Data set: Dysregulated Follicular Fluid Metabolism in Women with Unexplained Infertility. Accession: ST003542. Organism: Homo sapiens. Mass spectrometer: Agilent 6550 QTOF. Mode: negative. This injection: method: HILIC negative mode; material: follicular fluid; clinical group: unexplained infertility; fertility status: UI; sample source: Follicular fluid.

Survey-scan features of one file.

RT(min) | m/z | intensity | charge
12.97 | 518.0568 | 6.1e2 | -
12.97 | 425.0817 | 6.0e2 | -
12.97 | 134.0170 | 5.9e2 | -
12.97 | 208.9104 | 5.7e2 | -
12.97 | 221.0618 | 5.2e2 | -
12.97 | 365.0442 | 4.2e2 | -
12.97 | 370.1105 | 3.8e2 | -
12.97 | 235.0055 | 3.6e2 | -
12.97 | 255.2272 | 2.9e2 | -
13.02 | 238.0447 | 6.0e2 | -
13.02 | 276.9268 | 5.7e2 | -
13.02 | 387.0932 | 5.5e2 | -
13.02 | 502.0655 | 4.6e2 | -
13.02 | 279.0670 | 3.5e2 | -
13.02 | 404.1358 | 3.5e2 | -
13.05 | 275.0474 | 1.3e3 | -
13.05 | 443.0905 | 9.6e2 | -
13.05 | 217.0276 | 6.6e2 | -
13.05 | 232.9199 | 5.8e2 | -
13.05 | 245.0876 | 3.6e2 | -
13.05 | 129.0512 | 3.3e2 | -
13.11 | 234.9152 | 8.8e2 | -
13.11 | 309.0423 | 6.2e2 | -
13.11 | 233.9983 | 4.2e2 | -
13.11 | 356.9898 | 4.1e2 | -
13.11 | 209.0271 | 4.0e2 | -
13.11 | 278.0581 | 3.7e2 | -
13.11 | 196.8729 | 3.0e2 | -
13.13 | 554.1136 | 5.6e2 | -
13.13 | 330.0725 | 5.5e2 | -
13.13 | 472.1541 | 3.5e2 | -
13.14 | 317.0212 | 7.6e2 | -
13.14 | 431.1169 | 7.0e2 | -
13.14 | 335.1210 | 5.6e2 | -
13.14 | 177.9058 | 5.2e2 | -
13.14 | 474.1614 | 5.1e2 | -
13.14 | 187.0691 | 4.9e2 | -
13.14 | 126.9010 | 4.6e2 | -
13.14 | 487.5567 | 2.7e2 | -
13.16 | 292.0975 | 4.6e2 | -
13.16 | 297.0949 | 4.2e2 | -
13.16 | 460.1608 | 3.3e2 | -
13.21 | 190.0131 | 1.1e3 | -
13.21 | 277.0480 | 6.4e2 | -
13.21 | 342.0221 | 4.9e2 | -
13.21 | 437.0724 | 4.7e2 | -
13.21 | 450.0934 | 4.3e2 | -
13.21 | 212.9244 | 4.3e2 | -
13.21 | 219.0441 | 4.2e2 | -
13.21 | 179.8375 | 4.0e2 | -
13.21 | 485.1705 | 3.6e2 | -
13.21 | 328.0123 | 3.4e2 | -
13.24 | 331.0647 | 1.4e3 | -
13.24 | 373.8962 | 1.2e3 | -
13.24 | 375.0931 | 8.2e2 | -
13.24 | 306.0580 | 5.3e2 | -
13.29 | 365.0411 | 5.0e2 | -
13.29 | 260.8124 | 4.8e2 | -
13.29 | 516.5610 | 4.5e2 | -
13.29 | 110.0218 | 3.7e2 | -
13.29 | 263.1025 | 3.5e2 | -
13.31 | 291.0272 | 9.5e2 | -
13.31 | 481.2217 | 4.3e2 | -
13.31 | 532.1980 | 2.6e2 | -
13.31 | 544.2099 | 2.6e2 | -
13.32 | 451.5661 | 2.9e2 | -
13.34 | 135.0265 | 1.5e3 | -
13.34 | 316.0541 | 7.3e2 | -
13.34 | 233.9997 | 5.4e2 | -
13.34 | 442.0958 | 5.3e2 | -
13.34 | 343.1049 | 4.6e2 | -
13.34 | 177.9090 | 3.2e2 | -
13.36 | 174.0408 | 9.8e2 | -
13.36 | 321.0711 | 6.5e2 | -
13.36 | 234.9853 | 3.5e2 | -
13.36 | 457.1811 | 3.3e2 | -
13.36 | 243.0556 | 3.1e2 | -
13.40 | 391.0927 | 9.1e2 | -
13.40 | 203.0522 | 8.8e2 | -
13.40 | 611.1358 | 5.2e2 | -
13.40 | 424.0860 | 4.2e2 | -
13.40 | 661.3184 | 3.7e2 | -
13.40 | 203.8278 | 3.5e2 | -
13.40 | 138.8571 | 3.2e2 | -
13.40 | 420.0806 | 2.6e2 | -
13.44 | 196.8069 | 1.4e3 | -
13.44 | 254.0376 | 9.4e2 | -
13.44 | 137.0280 | 5.9e2 | -
13.44 | 157.8596 | 5.0e2 | -
13.44 | 547.0724 | 4.2e2 | -
13.44 | 295.0607 | 3.7e2 | -
13.44 | 515.0533 | 3.7e2 | -
13.44 | 323.0714 | 3.5e2 | -
13.44 | 135.8909 | 3.1e2 | -
13.44 | 468.1026 | 3.0e2 | -
13.49 | 415.1015 | 3.8e2 | -
13.53 | 310.0896 | 5.3e2 | -
13.53 | 260.9121 | 4.6e2 | -
13.53 | 460.1620 | 3.6e2 | -
13.53 | 166.0469 | 2.9e2 | -
